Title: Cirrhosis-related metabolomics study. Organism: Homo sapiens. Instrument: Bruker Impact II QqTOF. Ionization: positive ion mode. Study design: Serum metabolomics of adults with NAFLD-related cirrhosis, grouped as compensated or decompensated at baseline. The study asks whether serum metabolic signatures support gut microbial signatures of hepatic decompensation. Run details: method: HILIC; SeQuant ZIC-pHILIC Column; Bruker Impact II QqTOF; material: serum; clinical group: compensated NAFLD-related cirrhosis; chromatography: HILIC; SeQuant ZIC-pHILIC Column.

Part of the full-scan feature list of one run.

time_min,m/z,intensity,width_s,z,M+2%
0.99,117.095,5.9e2,23,-,-
0.99,102.132,6.1e2,21,-,-
0.99,113.064,5.6e2,6,-,-
1.02,314.153,4.8e2,17,-,-
1.02,420.339,4.7e2,15,-,-
1.03,185.159,5.7e2,11,-,-
1.03,419.322,5.4e2,19,-,-
1.05,347.203,9.9e2,32,-,-
1.05,329.220,5.2e2,14,-,-
1.06,403.102,6.6e2,12,-,-
1.06,152.087,6.2e2,28,-,-
1.06,348.320,4.9e2,6,-,-
1.12,166.104,5.3e2,16,-,-
1.13,311.208,1.2e3,16,-,-
1.13,251.192,6.4e2,15,-,-
1.13,73.068,5.2e2,13,-,-
1.15,433.247,8.3e2,32,-,-
1.15,113.064,5.8e2,11,-,-
1.19,89.063,6.5e2,36,-,-
1.20,725.288,2.1e3,6,-,-
1.20,949.602,1.3e3,8,-,-
1.20,588.364,1.0e3,9,-,-
1.20,564.355,9.9e2,10,-,-
1.20,433.254,5.8e2,16,-,-
1.24,458.321,1.1e3,7,-,-
1.24,488.333,1.0e3,7,-,-
1.24,592.385,6.0e2,12,-,-
1.25,546.377,7.6e2,10,-,-
1.25,533.356,6.3e2,6,-,-
1.25,634.425,5.8e2,10,-,-
1.25,459.272,5.7e2,7,-,-
1.25,722.480,5.4e2,7,-,-
1.29,463.295,1.1e3,10,-,-
1.30,330.217,1.9e3,8,-,-
1.30,344.234,1.7e3,10,-,-
1.30,678.455,7.2e2,10,-,-
1.30,532.358,6.4e2,11,-,-
1.30,503.332,4.9e2,8,-,-
1.32,340.222,8.4e2,7,-,-
1.32,540.342,5.2e2,7,-,-
1.36,518.341,5.1e2,11,-,-
1.37,578.807,1.6e3,10,2,-
1.37,579.811,1.5e3,10,-,-
1.37,763.392,1.4e3,9,-,-
1.37,306.249,1.1e3,10,-,-
1.37,676.434,9.4e2,14,-,-
1.37,290.255,9.4e2,15,-,-
1.37,656.412,7.3e2,9,-,-
1.37,674.421,7.1e2,10,-,-
1.42,388.222,1.7e3,15,-,-
1.42,758.404,1.4e3,14,-,-
1.42,386.208,1.3e3,13,-,-
1.42,388.259,1.2e3,21,-,-
1.42,497.307,3.6e2,13,-,-
1.51,419.262,1.3e3,11,-,-
1.51,155.016,8.4e2,12,-,-
1.51,283.248,7.1e2,8,-,-
1.52,802.509,1.7e3,8,-,-
1.52,417.250,1.6e3,12,-,-
1.52,484.291,1.4e3,14,-,-
1.52,422.310,1.3e3,12,-,-
1.52,830.538,1.2e3,8,-,-
1.52,408.260,1.2e3,12,-,-
1.52,826.507,8.0e2,8,-,-
1.52,453.283,5.8e2,11,-,-
1.59,593.265,1.7e3,10,-,-
1.59,615.317,1.2e3,11,-,-
1.59,145.140,5.7e2,12,-,-
1.65,736.189,7.2e2,8,2,-
1.66,941.732,1.3e3,8,2,-
1.67,616.138,1.5e3,10,-,-
1.67,820.356,1.1e3,8,-,-
1.71,821.179,1.2e3,10,-,-
1.71,415.228,8.9e2,7,-,-
1.71,649.158,7.8e2,6,-,-
1.71,304.233,6.3e2,9,-,-
1.72,940.729,1.8e3,8,2,-
1.74,838.710,1.3e3,8,1,-
1.74,378.238,8.7e2,6,-,-
1.82,722.517,1.6e3,11,-,-
1.92,732.518,2.2e3,12,-,-
1.97,842.597,2.5e3,48,-,-
2.07,689.824,2.5e3,18,-,-
2.07,588.753,2.3e3,15,-,-
2.12,853.599,2.5e3,18,-,-
2.12,860.606,2.3e3,39,-,-
2.17,725.512,2.5e3,27,-,-
2.17,807.233,2.5e3,18,-,-
2.17,788.218,2.3e3,18,-,-
2.22,841.591,2.4e3,24,-,-
2.27,748.035,2.4e3,42,-,-
2.27,875.618,2.4e3,36,-,-
2.32,798.563,2.4e3,30,-,-
2.32,827.581,2.3e3,30,-,-
2.32,730.020,2.2e3,30,-,-
2.32,781.055,2.1e3,56,-,-
2.32,547.225,2.0e3,15,-,-
2.32,780.807,1.9e3,36,-,-
2.32,752.283,1.7e3,51,-,-
2.37,759.042,2.3e3,33,-,-
